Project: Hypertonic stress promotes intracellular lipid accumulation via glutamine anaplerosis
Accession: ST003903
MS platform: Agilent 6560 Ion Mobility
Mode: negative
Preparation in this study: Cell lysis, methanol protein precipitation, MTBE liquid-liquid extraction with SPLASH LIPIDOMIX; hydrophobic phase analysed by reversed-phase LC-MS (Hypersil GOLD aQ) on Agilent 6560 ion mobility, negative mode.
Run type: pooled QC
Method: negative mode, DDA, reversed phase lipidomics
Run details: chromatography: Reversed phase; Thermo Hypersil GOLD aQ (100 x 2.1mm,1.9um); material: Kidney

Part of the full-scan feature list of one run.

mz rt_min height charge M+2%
643.0328 19.14 3.8e3 - -
637.0409 19.14 3.5e3 - -
307.0040 19.14 5.0e3 - -
254.9880 19.14 4.7e3 - -
429.0139 19.14 3.9e3 - -
483.0217 19.14 3.8e3 - -
439.0131 19.14 3.6e3 - -
359.0014 19.16 5.0e3 - -
633.0326 19.16 4.5e3 - -
451.0179 19.16 4.3e3 - -
647.0413 19.16 4.0e3 - -
531.0235 19.16 3.9e3 - -
771.0452 19.16 3.8e3 - -
699.0398 19.16 3.5e3 - -
113.0606 19.17 7.8e3 - -
281.0024 19.17 4.8e3 - -
397.0109 19.17 4.3e3 - -
383.0127 19.18 5.1e3 - -
421.0137 19.18 4.8e3 - -
697.0388 19.18 4.1e3 - -
653.0348 19.18 4.1e3 - -
861.0522 19.18 3.6e3 - -
425.0085 19.18 3.5e3 - -
236.9962 19.20 4.6e3 - -
621.0325 19.20 4.2e3 - -
407.0092 19.21 4.3e3 - -
333.0058 19.21 4.1e3 - -
879.0541 19.21 3.8e3 - -
483.0114 19.21 3.8e3 - -
365.0151 19.21 3.7e3 - -
631.0319 19.21 3.6e3 - -
1175.0477 19.22 4.8e3 - -
707.0412 19.22 4.5e3 - -
535.0220 19.22 4.3e3 - -
313.0055 19.22 4.2e3 - -
753.0443 19.22 3.8e3 - -
349.0019 19.22 3.7e3 - -
943.0588 19.22 3.7e3 - -
807.0503 19.22 3.5e3 - -
286.9986 19.24 5.2e3 - -
244.9849 19.24 4.1e3 - -
543.0271 19.24 3.6e3 - -
409.0061 19.24 3.5e3 - -
529.0241 19.25 5.0e3 - -
403.0074 19.25 4.0e3 - -
517.0197 19.25 4.0e3 - -
1174.0395 19.25 4.0e3 - -
230.9874 19.25 4.0e3 - -
585.0284 19.25 3.9e3 - -
337.0113 19.26 4.7e3 - -
503.0210 19.26 4.0e3 - -
483.0193 19.27 4.1e3 - -
637.0274 19.27 3.8e3 - -
467.0194 19.27 3.5e3 - -
241.0081 19.29 4.1e3 - -
419.0152 19.29 3.9e3 - -
361.0076 19.29 3.9e3 - -
453.0207 19.29 3.8e3 - -
365.0085 19.29 4.6e3 - -
715.0358 19.29 4.2e3 - -
286.9943 19.29 4.2e3 - -
423.0151 19.29 4.1e3 - -
639.0359 19.29 4.1e3 - -
817.0493 19.29 4.0e3 - -
247.0001 19.29 3.7e3 - -
603.0233 19.29 3.7e3 - -
317.0048 19.29 3.7e3 - -
625.0346 19.29 3.6e3 - -
144.9916 19.30 5.3e3 - -
449.0168 19.30 4.7e3 - -
563.0255 19.30 4.0e3 - -
427.0163 19.30 3.7e3 - -
1029.0627 19.30 3.5e3 - -
393.0041 19.30 3.5e3 - -
401.0104 19.31 4.9e3 - -
289.0075 19.31 4.7e3 - -
385.0104 19.31 4.5e3 - -
298.9957 19.31 4.2e3 - -
665.0396 19.31 4.0e3 - -
379.0095 19.31 4.0e3 - -
349.0057 19.31 3.7e3 - -
399.0115 19.33 4.9e3 - -
725.0431 19.33 4.3e3 - -
643.0366 19.33 4.1e3 - -
257.0028 19.33 3.7e3 - -
296.9998 19.34 4.4e3 - -
353.0083 19.34 4.3e3 - -
381.0105 19.34 4.1e3 - -
517.0191 19.34 3.9e3 - -
274.9976 19.34 3.8e3 - -
679.0374 19.34 3.8e3 - -
226.9994 19.34 3.8e3 - -
623.0345 19.34 3.8e3 - -
925.0582 19.34 3.6e3 - -
363.0091 19.35 4.6e3 - -
447.0222 19.35 4.5e3 - -
825.0488 19.35 4.5e3 - -
687.0394 19.35 4.2e3 - -
783.0480 19.35 3.8e3 - -
557.0339 19.35 3.8e3 - -
443.0209 19.35 3.7e3 - -
295.0008 19.37 4.5e3 - -
477.0198 19.37 4.1e3 - -
521.0214 19.37 3.9e3 - -
615.0365 19.37 3.8e3 - -
635.0330 19.37 3.7e3 - -
851.0516 19.37 3.7e3 - -
341.0047 19.38 7.5e3 - -
301.0039 19.38 4.6e3 - -
485.0202 19.38 4.4e3 - -
701.0379 19.38 4.3e3 - -
473.0153 19.38 4.2e3 - -
741.0422 19.38 4.1e3 - -
357.0060 19.38 4.1e3 - -
545.0267 19.38 4.0e3 - -
557.0276 19.38 4.0e3 - -
421.0085 19.38 3.9e3 - -
409.0129 19.38 3.9e3 - -
345.0065 19.38 3.6e3 - -
461.0166 19.38 3.5e3 - -
1073.0679 19.38 3.5e3 - -
401.0085 19.39 5.1e3 - -
743.0427 19.39 4.4e3 - -
509.0215 19.39 4.3e3 - -
531.0215 19.39 3.9e3 - -
471.0153 19.39 3.7e3 - -
685.0361 19.39 3.6e3 - -
264.9912 19.40 3.9e3 - -
371.0062 19.40 3.9e3 - -
589.0316 19.40 3.8e3 - -
641.0348 19.40 3.7e3 - -
343.0046 19.40 3.7e3 - -
863.0444 19.40 3.5e3 - -
681.0346 19.40 3.5e3 - -
897.0553 19.40 3.5e3 - -
391.0055 19.42 5.8e3 - -
455.0152 19.42 5.5e3 - -
413.0103 19.42 5.5e3 - -
389.0082 19.42 4.7e3 - -
849.0530 19.42 3.9e3 - -
453.0155 19.43 4.4e3 - -
527.0259 19.43 4.1e3 - -
649.0355 19.43 3.7e3 - -
747.0445 19.43 3.6e3 - -
331.0020 19.45 5.5e3 - -
749.0464 19.45 3.9e3 - -
751.0436 19.45 3.8e3 - -
767.0407 19.45 3.7e3 - -
521.0257 19.45 3.6e3 - -
359.0041 19.47 4.3e3 - -
775.0438 19.47 4.1e3 - -
377.0073 19.47 3.9e3 - -
797.0468 19.47 3.8e3 - -
475.0174 19.47 3.7e3 - -
441.0142 19.47 3.7e3 - -
555.0259 19.47 3.6e3 - -
230.9874 19.47 3.5e3 - -
363.0088 19.47 4.6e3 - -
298.9994 19.47 4.5e3 - -
176.9978 19.47 4.4e3 - -
254.9874 19.47 4.4e3 - -
284.9987 19.47 4.1e3 - -
503.0147 19.47 3.8e3 - -
811.0461 19.47 3.7e3 - -
903.0564 19.47 3.6e3 - -
543.0191 19.47 3.5e3 - -
475.0242 19.48 4.4e3 - -
415.0088 19.48 3.7e3 - -
443.0170 19.48 3.6e3 - -
487.0191 19.50 5.1e3 - -
467.0153 19.50 4.6e3 - -
501.0216 19.50 4.3e3 - -
667.0353 19.50 4.1e3 - -
523.0222 19.50 3.9e3 - -
731.0425 19.50 3.5e3 - -
515.0211 19.51 5.0e3 - -
739.0404 19.51 4.4e3 - -
737.0426 19.51 3.8e3 - -
311.0048 19.51 3.7e3 - -
395.0083 19.52 4.5e3 - -
403.0116 19.52 4.2e3 - -
705.0400 19.52 4.1e3 - -
827.0507 19.52 3.8e3 - -
637.0339 19.52 3.6e3 - -
605.0367 19.54 4.3e3 - -
491.0215 19.54 4.0e3 - -
305.0001 19.54 4.0e3 - -
419.0116 19.54 3.8e3 - -
419.0164 19.55 4.8e3 - -
216.9906 19.55 3.9e3 - -
333.0071 19.55 3.9e3 - -
697.0377 19.55 3.9e3 - -
601.0289 19.56 4.5e3 - -
493.0163 19.56 4.2e3 - -
873.0502 19.56 3.8e3 - -
391.0031 19.58 5.5e3 - -
469.0207 19.58 4.8e3 - -
427.0137 19.58 3.9e3 - -
385.0079 19.58 3.9e3 - -
269.0016 19.59 5.1e3 - -
